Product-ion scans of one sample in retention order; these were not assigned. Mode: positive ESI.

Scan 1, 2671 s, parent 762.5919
strong (>30%): 184.0370
medium (5-30%): 185.0760 186.1590

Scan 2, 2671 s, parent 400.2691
strong (>30%): 56.9250 88.0790 249.2960 267.2600 277.1130 295.2670
medium (5-30%): 111.0340 129.1351 199.0380 239.1301

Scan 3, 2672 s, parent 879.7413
strong (>30%): 577.5700 578.5760 579.6580 580.5731 605.6060 606.5870
medium (5-30%): 82.9980 95.0910 183.9641 623.5580

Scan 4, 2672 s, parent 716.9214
strong (>30%): 384.8791 385.7071 427.7830 469.8290 484.8810 511.9730 515.7570 579.9320 592.8740 607.0670

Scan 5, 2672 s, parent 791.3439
strong (>30%): 142.0301 184.0560
medium (5-30%): 86.0651 124.8671 270.0780 314.3011 495.4720 521.6921 775.3490
weak (<5%): 549.4380

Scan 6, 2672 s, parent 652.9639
strong (>30%): 469.7990 486.0691 486.7711 513.8831 528.6091 528.9260 532.1090 554.0740 555.7830 556.1550

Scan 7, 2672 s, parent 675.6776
strong (>30%): 369.3680
medium (5-30%): 135.0800 147.0410 161.1130 383.8710 425.8720 467.8300 509.9680 524.8920 551.9210

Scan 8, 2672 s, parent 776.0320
strong (>30%): 386.7280 443.7430 470.9370 485.9311 512.8190 513.2360 544.9060 580.9951 607.9820 718.0410

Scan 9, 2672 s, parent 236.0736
strong (>30%): 94.9990 140.9700 180.0491 219.0381
medium (5-30%): 56.0360 58.0060 58.9870 102.0031 104.0640 179.0051

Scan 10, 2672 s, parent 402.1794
strong (>30%): 99.0510 100.0120 222.1160 225.0410 226.0760 239.1200 240.0670 296.1400
medium (5-30%): 221.1080 314.1040

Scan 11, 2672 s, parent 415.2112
strong (>30%): 119.0910 119.9930
medium (5-30%): 72.9650 91.0950 128.9621 345.0171 346.1341
weak (<5%): 73.8860 202.1421

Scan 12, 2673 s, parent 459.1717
strong (>30%): 148.9850 159.0250 220.9920 222.1540 225.0860 225.9581 239.0701 239.9830 299.9100 383.4370

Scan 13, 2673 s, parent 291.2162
strong (>30%): 56.9150 104.9741 121.0471 197.0311
medium (5-30%): 80.9491 123.0640 133.1370 179.0261 212.9670 273.0060

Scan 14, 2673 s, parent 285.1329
strong (>30%): 57.0220 99.0581 142.0781 143.1510 144.0560 160.9451 268.9041
medium (5-30%): 54.9720 81.0570 95.0491

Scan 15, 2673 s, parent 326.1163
strong (>30%): 58.9400 88.0110 242.0200
medium (5-30%): 57.0520 71.0370 73.9290 89.0980 117.0281 183.1711 284.1010

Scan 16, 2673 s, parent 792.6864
strong (>30%): 184.1071
medium (5-30%): 142.0880 314.2720 315.3730 521.3760 547.4440 575.4950 733.5770 775.3030
weak (<5%): 86.0541

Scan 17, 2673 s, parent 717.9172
strong (>30%): 184.0890 471.7820 486.8700 513.8370 524.8560 658.9531
medium (5-30%): 468.7480 552.8571 609.0420 616.9171

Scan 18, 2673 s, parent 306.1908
strong (>30%): 99.0520
medium (5-30%): 57.0120 69.0301 73.0170 113.0910 115.0641 204.1780 219.9820 227.9250 264.2910

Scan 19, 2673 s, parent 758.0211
strong (>30%): 184.0350
medium (5-30%): 239.0040 299.0691 355.0921 356.6640 359.0740 414.9871 429.1031 553.0200
weak (<5%): 148.9541

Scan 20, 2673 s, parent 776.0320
strong (>30%): 470.8230 471.8700 486.8700 513.7380 517.9880 546.0390 581.9930 609.0270 718.7361 719.1901

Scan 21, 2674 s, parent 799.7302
strong (>30%): 184.0341
medium (5-30%): 86.0560 142.1000

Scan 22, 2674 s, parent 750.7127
strong (>30%): 88.0991 102.1200
medium (5-30%): 83.0600 85.0571 100.1141 146.9861 184.1691 317.2110 551.3281 626.6821

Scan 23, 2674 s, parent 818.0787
strong (>30%): 183.9971 355.2451 359.0730 384.6951 441.8530 469.2041 510.7360 527.2610 552.9681 563.5811

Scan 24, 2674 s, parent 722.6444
strong (>30%): 74.0700 598.5200
medium (5-30%): 133.0040 146.8940 183.9650 201.2001 299.2460 551.6191 598.9001
weak (<5%): 594.8700

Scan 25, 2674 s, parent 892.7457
strong (>30%): 339.0530 591.3710 592.5790 593.4370
medium (5-30%): 299.1031 354.9350 604.5630 605.3920 619.5100 845.4821

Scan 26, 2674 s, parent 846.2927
strong (>30%): 149.0920 221.0620 225.0260 239.2040 286.2101 298.9771 356.7460 369.0440 549.5090 575.5560

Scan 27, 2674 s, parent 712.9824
strong (>30%): 74.0160 381.6931 382.1680 423.9080 465.7000 507.8980 539.9510 575.9521 588.8400 602.9190

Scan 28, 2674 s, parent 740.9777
strong (>30%): 102.0820 184.1270 185.0191 493.7900 495.4360 508.7600 617.7711
medium (5-30%): 448.3910 535.9470 655.1501

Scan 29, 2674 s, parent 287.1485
strong (>30%): 68.9980 95.0590 99.0930 109.0681 110.9970 133.1230 135.0840 146.9910 161.0550 175.0501

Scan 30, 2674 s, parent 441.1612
strong (>30%): 59.0230 88.0580 99.1011 102.0970 357.8761 371.6970
medium (5-30%): 100.1091 353.1031 371.0061 399.7300

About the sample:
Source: Homo sapiens
Mass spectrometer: Orbitrap Eclipse
Material: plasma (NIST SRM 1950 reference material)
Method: MS/MS in quadrupole linear ion trap
Title: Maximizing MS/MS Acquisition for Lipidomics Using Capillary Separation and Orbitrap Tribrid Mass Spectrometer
